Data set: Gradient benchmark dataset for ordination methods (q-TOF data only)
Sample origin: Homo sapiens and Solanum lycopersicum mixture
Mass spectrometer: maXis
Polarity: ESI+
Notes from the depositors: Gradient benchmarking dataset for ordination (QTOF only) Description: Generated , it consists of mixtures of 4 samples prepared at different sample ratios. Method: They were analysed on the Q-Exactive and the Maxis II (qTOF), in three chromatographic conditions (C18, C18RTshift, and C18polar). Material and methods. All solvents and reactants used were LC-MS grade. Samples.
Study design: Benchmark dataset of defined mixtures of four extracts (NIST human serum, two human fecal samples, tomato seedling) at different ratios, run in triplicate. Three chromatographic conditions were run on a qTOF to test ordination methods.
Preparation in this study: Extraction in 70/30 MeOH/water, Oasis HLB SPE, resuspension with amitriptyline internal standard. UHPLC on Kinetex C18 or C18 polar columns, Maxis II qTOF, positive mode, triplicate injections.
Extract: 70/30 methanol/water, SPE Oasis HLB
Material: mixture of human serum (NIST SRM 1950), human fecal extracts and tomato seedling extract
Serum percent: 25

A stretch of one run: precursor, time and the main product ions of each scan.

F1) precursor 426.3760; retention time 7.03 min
85.0267 100
324.3257 69
144.1004 48
367.2873 20
95.0849 14
165.0904 13
139.1104 12
247.2417 12
149.1310 11
283.1936 11
149.0981 9
121.1024 8
325.3290 8
368.3065 8
181.1581 8
177.1624 7
181.0798 7
324.2751 6
265.2554 6
188.1618 6
311.2191 6
97.0963 6
241.1396 6
145.1025 6
107.0847 5
163.1456 5
133.0988 5
325.2294 5

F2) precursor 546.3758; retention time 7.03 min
487.2796 100
104.1054 30
488.2817 25
341.3028 21
146.9821 19
184.0721 7
489.2852 5
240.0978 3
342.3149 3
216.9793 3
443.2476 2
291.2364 2
488.2383 2
86.0891 2
247.2038 2
494.0026 2
109.0984 2
285.2799 2
165.0915 2
250.0695 2
164.0818 2
105.1129 2
146.9417 2
163.1094 2
507.3687 1
342.2385 1
149.0090 1
190.9665 1

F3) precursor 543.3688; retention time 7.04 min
487.2796 100
104.1057 46
146.9826 28
341.3058 23
506.3597 13
488.2775 7
341.2657 6
181.0857 5
259.2090 5
285.2733 5
103.0416 5
541.3023 5
291.2446 5
286.1906 4
232.0625 4
149.0980 4
124.1171 4
186.1337 4
477.2333 4
541.3460 4
220.0660 4
334.9608 4
357.2345 3
247.2023 3
166.0505 3

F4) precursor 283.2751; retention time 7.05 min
121.1008 100
135.1163 85
107.0845 74
95.0851 72
93.0682 64
97.0649 60
149.1334 49
109.0992 44
111.0786 40
139.1118 30
91.0525 30
97.1011 25
177.1663 24
105.0701 23
79.0532 21
125.0949 20
247.2420 19
163.1457 17
136.1195 17
153.1258 15
191.1781 15
108.0882 14
137.1308 13
123.1157 12
111.1167 11
96.0884 10
184.0733 9
265.2486 9

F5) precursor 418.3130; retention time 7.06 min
136.0387 100
152.0345 32
154.0493 22
108.0443 17
218.0801 16
204.0652 14
236.0905 13
232.0964 13
400.2812 12
180.0292 11
135.1158 11
246.1130 10
110.0585 10
164.0350 10
264.1238 9
250.1073 9
278.1387 8
222.0787 8
137.0409 7
260.1274 6
306.1679 6
317.2464 6
208.0611 5
107.0835 5
292.1551 5
359.2536 5
121.1004 5
134.0215 5

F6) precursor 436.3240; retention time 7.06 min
136.0383 100
418.2950 97
152.0339 45
154.0495 41
400.2841 30
419.2990 25
250.1072 24
180.0289 20
218.0809 19
264.1223 17
232.0965 16
236.0920 16
278.1379 16
222.0761 15
204.0655 15
246.1118 14
292.1529 12
260.1289 11
320.1853 11
137.0414 11
306.1688 10
135.1172 10
108.0433 10
247.2420 9
274.1431 8
348.2169 8
401.2851 8
109.1006 7

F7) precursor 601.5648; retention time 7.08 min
265.2524 100
247.2419 76
283.2630 69
266.2561 20
149.1319 20
135.1160 18
163.1478 17
153.1269 17
177.1633 17
139.1109 16
181.1583 15
248.2455 15
167.1427 15
195.1740 15
284.2664 14
191.1790 13
209.1900 12
199.1690 11
125.0954 9
213.1849 9
121.1002 9
185.1535 9
227.2006 7
171.1376 7
157.1219 7
109.1003 6
111.1159 6
143.1059 5

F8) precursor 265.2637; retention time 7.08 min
107.0839 100
95.0841 76
93.0685 70
121.0992 68
109.1002 67
135.1160 66
149.1330 58
97.0648 45
91.0547 37
247.2419 30
177.1610 26
97.1011 24
111.0808 21
123.1159 18
122.1047 17
79.0540 17
151.1471 14
191.1812 14
136.1163 13
248.2466 12
81.0658 12
139.1111 11
137.1332 10
111.1159 10
133.0997 9
209.1850 8
108.0876 8
179.1781 7

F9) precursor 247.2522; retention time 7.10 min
121.1005 100
107.0847 91
93.0697 76
135.1156 54
95.0851 39
91.0541 36
109.1000 36
149.1296 30
108.0877 19
123.1158 19
147.1160 14
177.1614 12
92.0573 11
191.1773 11
77.0381 10
79.0495 10
81.0707 10
163.1440 9
96.0907 9
205.1916 8
122.1008 8
136.1219 7
164.1566 6
105.0643 6
133.0985 5
98.9797 5
119.0637 4
179.1775 4

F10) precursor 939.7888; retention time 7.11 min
639.4864 100
357.2312 41
640.4905 38
375.2419 19
339.2212 11
641.4919 8
358.2344 8
376.2462 4
340.2239 2

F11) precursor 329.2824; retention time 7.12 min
95.0841 100
109.1002 62
93.0684 31
121.1000 28
107.0841 23
81.0692 20
135.1155 17
123.1160 11
149.1301 10
96.0873 9
91.0544 8
79.0540 7
240.2662 7
110.1044 5
251.2366 4
177.1650 4
233.2290 4
122.1028 3
97.1018 3
163.1493 3
105.0698 3
137.1348 3
191.1766 3
108.0843 3
136.1226 2
94.0717 2
119.0847 2
151.1468 2

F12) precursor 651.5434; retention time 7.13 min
351.2504 100
352.2538 21
323.2545 11
353.2555 2
324.2598 2
355.1941 1

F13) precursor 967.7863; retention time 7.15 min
667.4821 100
357.2314 54
668.4840 38
639.4877 32
375.2422 22
640.4912 13
358.2372 11
339.2228 11
669.4887 8
376.2437 4
641.4930 4
340.2260 2
321.2104 2
380.2452 1
607.4650 1
398.2534 1
670.4863 1
671.4721 1

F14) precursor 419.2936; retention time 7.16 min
137.0593 100
317.2444 46
165.0897 43
339.2175 30
138.0617 29
359.2532 28
177.0920 25
183.0616 22
191.1092 21
125.0221 21
149.0961 20
152.0348 15
207.0994 15
318.2515 14
293.1397 14
189.0918 13
175.1099 13
357.2362 12
108.0455 12
203.1132 12
341.2354 11
295.1551 11
185.1287 11
192.1072 10
187.1129 9
205.1227 9
133.0622 9
360.2761 9

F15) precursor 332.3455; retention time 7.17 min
240.2684 100
91.0534 43
241.2719 21
119.0858 10
257.2267 7
105.0687 7
117.0684 5
175.1498 4
92.0565 3
93.0723 3
145.0993 3
133.0977 3
95.0792 3
212.2373 3
131.0869 3
242.2768 2
135.1162 2
109.1017 2
251.1332 2
229.1936 2
123.1157 2
219.2160 2
95.0484 2
213.1066 2
156.9921 2
153.0458 2
112.0829 2
115.0518 2

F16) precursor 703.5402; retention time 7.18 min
375.2515 100
351.2505 39
376.2534 18
371.2525 9
352.2576 7
369.2046 5
355.1904 5
351.2053 4
377.2511 4
353.2430 3
389.2068 3
372.2520 3
339.2157 3
419.2830 3
357.2311 3
424.2266 3
375.1876 3
405.1909 3
390.2763 2
394.2554 2
419.2580 2
102.0622 2
602.0216 2
345.2346 2
391.2023 2
399.2298 2
349.2699 2
375.1337 2

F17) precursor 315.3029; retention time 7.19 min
95.0848 100
109.0996 65
121.0998 50
93.0691 34
135.1174 33
107.0846 28
81.0703 18
96.0890 13
123.1146 13
105.0678 12
261.2593 12
91.0547 12
149.1315 12
97.1014 10
151.1492 9
110.1033 8
79.0541 8
108.0868 5
257.2266 5
109.0648 5
187.1472 5
122.1044 5
197.1927 4
119.0864 4
150.0942 4
137.1314 4
233.2234 4
97.0643 4

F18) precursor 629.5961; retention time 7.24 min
261.2576 100
135.1160 61
95.0846 58
109.1001 57
121.1010 54
297.2809 42
279.2682 34
149.1311 32
123.1167 26
262.2633 18
179.1800 15
137.1338 13
165.1631 13
151.1485 12
107.0848 11
163.1466 11
81.0681 10
177.1644 9
219.2096 9
111.1140 8
280.2700 8
97.1007 8
97.0659 7
193.1966 7
298.2851 7
101.0594 7
235.2409 6
93.0699 6

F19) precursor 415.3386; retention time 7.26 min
137.0588 100
253.1969 17
271.2047 14
177.0902 10
121.1005 6
203.1030 6
397.3152 6
107.0834 6
147.1145 6
295.1875 5
161.1289 5
191.1057 5
189.0919 4
175.0764 4
272.2086 4
217.1291 4
151.0771 4
145.1013 4
117.0698 3
138.0628 3
175.1068 3
201.1613 3
133.1037 3
245.1516 3
197.1275 3
313.2032 3
119.0819 3
91.0505 3

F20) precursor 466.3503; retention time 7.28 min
294.3147 100
312.3251 25
295.3192 20
463.3090 14
155.0080 6
392.2883 6
165.0888 6
448.3188 5
313.3227 4
393.2988 3
296.3243 3
199.0926 3
109.0980 3
98.9874 2
189.1622 2
464.3045 2
149.1310 2
135.1181 2
121.1004 2
305.2445 2
215.0995 2
294.2514 2
198.0510 2
136.0114 2
137.0616 2
139.0796 2
250.0676 2
131.0865 2

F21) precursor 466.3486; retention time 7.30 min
294.3155 100
312.3265 22
295.3195 19
155.0097 7
392.2900 5
313.3296 4
165.0909 4
448.3137 3
95.0827 2
98.9834 2
296.3226 2
84.0793 2
312.2850 2
449.3192 1
393.2938 1
463.3091 1

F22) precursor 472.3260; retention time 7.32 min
196.0605 100
178.0497 53
160.0378 11
197.0638 10
316.3014 8
372.2568 8
134.0590 5
153.0430 5
220.0598 5
179.0529 5
238.0753 4
354.2401 4
373.2534 3
150.0526 3
202.0508 3
135.0311 2
454.2973 2
132.0432 2
161.0420 2
192.0664 2
104.0495 1
148.0401 1
196.0147 1
470.3462 1
317.3092 1
412.2837 1
205.1223 1
333.2042 1

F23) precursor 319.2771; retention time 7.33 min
113.0588 100
95.0489 64
165.0925 33
105.0679 28
95.0846 27
119.0845 25
93.0671 22
159.1163 18
114.0654 17
135.1165 16
133.1015 13
107.0847 12
117.0677 12
91.0496 12
145.1050 12
129.0693 11
157.1018 11
165.0712 10
146.1032 9
161.1354 9
139.0759 9
81.0678 8
147.1221 8
131.0844 8
137.0904 8
92.0577 7
223.1709 7
171.1176 7

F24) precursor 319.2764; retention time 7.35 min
113.0588 100
95.0489 41
165.0907 15
91.0538 12
107.0852 10
131.0837 9
105.0706 9
93.0697 8
145.1001 8
119.0852 6
95.0858 6
114.0651 6
133.0994 6
161.1324 5
96.0499 5
159.1172 5
129.0691 5
157.1024 5
153.0908 4
171.1142 4
166.0941 4
147.1183 4
121.0998 4
139.0745 4
185.1314 4
135.1161 3
127.0738 3
137.0963 3

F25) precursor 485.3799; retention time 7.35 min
321.2777 100
322.2792 25
144.0796 19
188.0710 12
159.0943 10
145.0842 10
187.0723 7
483.3370 6
146.0611 5
132.0807 5
189.0765 5
482.3294 4
203.1165 4
323.2796 3
395.2518 3
375.2300 3
204.1199 3
205.0912 3
351.3121 3
213.0867 3
177.0924 2
208.1017 2
188.1152 2

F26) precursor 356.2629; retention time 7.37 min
98.9746 100
116.9833 47
333.2095 44
134.9948 23
105.0672 21
95.0851 20
188.1174 18
153.0057 15
334.2130 14
107.0831 13
176.1137 11
149.1357 11
109.1014 9
197.1173 9
136.0033 8
121.0976 8
177.0024 7
351.2129 7
177.1599 7
315.1957 7
223.0337 7
147.1174 6
193.1188 6
255.0921 6
118.9882 5
165.1564 5
212.0691 5
81.0697 5

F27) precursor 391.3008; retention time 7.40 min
137.0592 100
177.0907 69
165.0917 36
191.1056 25
163.0753 12
138.0621 9
178.0932 8
109.0625 7
149.0940 7
192.1124 5
164.0788 4
205.1245 4
217.1238 3
373.2750 3
175.0733 3
137.0972 3
166.0924 3
159.0778 3
162.0651 2
139.0687 2
151.0759 2
135.0775 2
109.0999 2
203.1050 2
161.0959 2
176.0798 2
344.2692 2
175.1092 2

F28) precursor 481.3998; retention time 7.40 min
144.0805 100
203.1154 17
145.0841 13
174.0912 8
156.0815 7
350.3000 3
321.2763 3
143.0707 3
165.0923 3
132.0764 3
148.0445 2
186.0919 2
121.0993 2
319.2615 2
479.2979 2
204.1241 1
351.3109 1
122.0675 1
117.0708 1
149.0881 1
119.0885 1
160.0919 1
419.2714 1
395.2564 1
447.1985 1
161.1330 1
175.0978 1

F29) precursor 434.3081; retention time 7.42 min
136.0381 100
154.0490 39
141.1265 14
123.1163 13
137.0410 10
108.0425 8
109.1012 7
416.2761 7
253.2516 7
199.1089 7
95.0854 6
245.2245 5
161.1305 5
119.0836 4
276.1595 4
166.0470 4
133.1004 4
107.0839 4
121.1015 4
155.0543 4
147.1140 3
263.2349 3
235.2439 3
152.0348 3
398.2722 3
137.1319 3
281.2495 3
169.1565 3

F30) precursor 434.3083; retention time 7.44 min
136.0386 100
154.0494 37
141.1263 15
123.1157 10
109.1010 8
416.2780 7
137.0424 7
95.0847 7
253.2528 6
276.1591 6
108.0436 6
147.1161 4
107.0855 4
245.2267 4
133.1003 4
121.1013 4
169.1581 3
263.2370 3
161.1330 3
97.0994 3
149.1333 3
398.2697 3
235.2423 3
281.2509 3
111.1165 3
135.1155 2
138.0452 2
417.2823 2

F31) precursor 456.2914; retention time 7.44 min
438.2625 100
439.2661 42
439.2001 5
149.1049 5
453.2993 5
165.0904 4
440.2745 3
135.1168 3
184.0746 3
361.2780 3
145.1073 3
179.9885 3
175.0806 3
119.0866 3
231.0882 3
135.9230 3
205.2012 3
421.3083 3

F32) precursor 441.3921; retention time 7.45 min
165.0914 100
163.1472 75
133.1013 69
203.1802 64
135.1167 62
215.1797 59
201.1631 58
121.0999 57
177.1626 56
147.1176 54
175.1489 54
149.1316 53
189.1645 53
161.1295 46
229.1980 42
107.0848 41
95.0851 41
119.0845 40
109.0994 35
187.1499 33
173.1319 31
123.1150 31
159.1193 24
423.3600 24
247.2080 22
145.1006 21
439.3058 21
221.1892 20

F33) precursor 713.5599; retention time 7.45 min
359.2558 100
377.2666 35
360.2581 17
378.2697 11
711.4274 5
361.2648 3
306.2770 3
341.2541 3
379.2776 2
698.3768 2
373.2376 2
375.2337 1
119.0865 1
394.1895 1
374.2531 1
376.2469 1

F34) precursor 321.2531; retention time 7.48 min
113.0587 100
145.1005 80
105.0677 61
95.0484 58
131.0842 56
121.1011 56
119.0846 52
159.1162 47
133.0997 42
171.1157 37
107.0842 36
93.0695 36
95.0834 36
91.0524 35
173.1305 34
117.0685 33
135.1145 32
245.2260 31
147.1159 31
185.1320 29
161.1326 25
157.1007 25
129.0682 25
175.1473 24
143.0839 20
243.2105 18
106.0736 14
257.2252 14

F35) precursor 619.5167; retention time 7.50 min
321.2400 100
322.2434 20
540.0068 4
323.2466 2
477.9899 2
558.0173 2

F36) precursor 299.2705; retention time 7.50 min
109.1005 100
95.0846 89
123.1157 75
141.1267 62
107.0843 62
133.1004 54
81.0687 39
105.0687 34
91.0532 30
93.0693 28
119.0846 27
147.1155 24
121.1017 24
189.1625 18
97.0990 18
169.1568 17
245.2226 16
235.2431 15
253.2554 14
161.1310 14
183.1722 13
135.1126 12
79.0529 11
142.1313 11
175.1486 10
149.1315 10
181.1569 10
151.1110 9

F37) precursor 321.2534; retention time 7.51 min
113.0594 100
145.0985 43
119.0856 42
133.0999 41
171.1157 36
107.0856 35
105.0701 32
131.0804 30
95.0832 27
161.1342 27
175.1488 26
95.0472 26
93.0722 26
173.1388 24
91.0518 24
147.1190 23
185.1339 23
121.0980 22
159.1171 22
129.0670 20
245.2252 18
149.1338 17
143.0843 16
117.0712 16
115.0523 14
114.0652 13
135.1175 13
137.1280 12

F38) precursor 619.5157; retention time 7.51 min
321.2401 100
322.2434 20
540.0067 3
323.2460 2

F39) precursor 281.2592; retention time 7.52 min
95.0848 100
109.0998 67
105.0699 63
107.0850 57
91.0534 49
81.0684 42
119.0848 40
121.0999 38
133.1005 38
123.1166 34
147.1160 21
79.0546 18
93.0695 17
141.1295 15
135.1171 13
161.1322 13
183.1764 12
106.0716 11
96.0892 10
175.1447 10
124.1223 9
189.1627 9
263.2385 9
165.1242 8
109.0644 8
151.1499 8
149.1315 7
97.0645 7

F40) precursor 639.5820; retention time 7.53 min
299.2580 100
253.2526 33
141.1266 32
281.2479 27
245.2266 22
263.2369 21
300.2616 20
323.2945 17
343.2219 16
109.1001 13
123.1162 12
287.2737 11
95.0850 11
121.1003 10
135.1158 10
161.1321 8
147.1166 8
149.1315 8
175.1485 8
133.1010 8
235.2417 7
305.2851 7
355.2169 7
254.2556 6
111.1156 6
107.0844 6
97.1001 6
179.1427 6

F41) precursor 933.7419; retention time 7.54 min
635.4546 100
636.4586 38
355.2156 37
373.2262 19
637.4612 7
356.2194 7
337.2043 5
374.2288 4
360.2787 3
421.8152 3
421.3149 2
357.2220 1
360.7812 1
638.4665 1

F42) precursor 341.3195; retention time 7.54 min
95.0845 100
121.1008 91
135.1157 68
107.0852 66
109.1002 65
133.1010 58
93.0691 56
105.0691 50
91.0532 46
119.0849 44
147.1161 37
149.1334 24
123.1160 21
81.0682 19
337.2065 17
161.1324 14
175.1482 13
122.1046 12
163.1476 11
287.2734 10
189.1649 10
321.2096 9
79.0532 9
120.0878 9
323.2948 8
191.1777 8
111.0813 7
136.1199 7

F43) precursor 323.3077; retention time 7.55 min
95.0851 100
121.1006 80
109.1001 72
107.0844 69
135.1166 64
105.0690 52
93.0689 48
133.1011 40
119.0846 34
91.0533 33
147.1158 32
123.1162 18
149.1332 16
161.1326 15
305.2816 15
96.0882 14
79.0535 13
175.1496 13
110.1033 12
287.2733 11
136.1187 11
321.2412 10
191.1790 9
205.1942 9
81.0691 9
111.0796 9
163.1491 9
113.0602 9

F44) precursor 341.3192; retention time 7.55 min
95.0849 100
121.1008 95
135.1158 65
109.1007 64
105.0690 58
93.0689 57
107.0842 56
91.0531 50
133.1008 47
147.1164 37
119.0843 31
149.1323 24
81.0690 23
161.1324 21
123.1159 20
175.1473 17
205.1946 12
287.2730 11
189.1644 11
122.1028 11
97.1012 10
96.0876 10
163.1466 9
137.1310 9
323.2904 8
79.0516 8
191.1790 8
136.1203 7

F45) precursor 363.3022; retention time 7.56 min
321.2126 100
322.2164 67
98.9751 49
169.1229 37
95.0839 37
116.9890 24
171.1175 23
178.1308 21
105.0695 20
339.2218 20
181.1255 19
209.1251 19
134.9949 19
160.1228 18
361.2418 17
121.1021 17
182.1341 16
99.9777 16
190.1268 15
94.0742 14
203.0561 14
192.1318 13
304.2114 13
301.1885 13
202.1423 12
174.9646 12
169.9997 12
229.1182 12

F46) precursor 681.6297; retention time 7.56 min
323.2943 100
287.2732 59
121.1001 45
135.1159 45
305.2836 39
109.1001 33
95.0845 26
175.1479 22
324.2974 22
149.1318 22
147.1165 22
205.1947 22
161.1321 21
133.1002 19
123.1156 19
107.0845 18
191.1791 17
288.2770 12
189.1636 12
163.1476 11
177.1632 10
119.0845 10
137.1315 9
93.0686 9
306.2864 9
219.2105 9
151.1469 8
247.2421 8

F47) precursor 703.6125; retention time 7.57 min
363.2868 100
364.2897 22
360.2792 11
360.7807 6
199.1350 4
190.1297 3
365.2935 2
361.2817 2

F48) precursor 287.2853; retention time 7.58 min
121.1001 100
133.1011 92
93.0694 92
119.0845 91
135.1165 90
175.1483 86
107.0851 85
105.0696 82
147.1172 71
91.0533 70
161.1317 55
95.0857 52
149.1329 48
205.1936 44
109.0996 31
189.1655 23
191.1791 22
177.1619 16
231.2112 16
192.1857 15
123.1151 15
131.0835 15
136.1207 14
120.0912 13
134.1072 12
145.1017 11
159.1145 10
176.1497 10

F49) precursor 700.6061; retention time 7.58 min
363.2866 100
360.2784 22
360.7805 11
364.2903 9
199.1354 6
190.1302 5
361.2813 3
321.2106 1

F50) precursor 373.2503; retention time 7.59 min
113.0598 100
291.2310 34
95.0515 28
125.0239 22
121.0960 22
140.9832 21
119.0837 20
177.1607 19
109.0982 17
95.0796 16
135.0821 15
253.1319 15
134.9932 15
212.0346 15
195.0273 15
194.9971 14
88.0710 14
359.2333 14
144.0019 13
354.3206 13
219.0458 13

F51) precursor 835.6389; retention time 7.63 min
485.3579 100
373.2337 53
484.3518 38
486.3620 35
374.2328 11
487.3680 5
483.3376 4
321.2718 3
184.0702 2
375.2379 2
155.0690 2
155.0066 2
321.2438 2
484.2880 1
376.3235 1
461.2354 1
535.2698 1
355.2153 1
126.0913 1
574.5131 1
535.3322 1
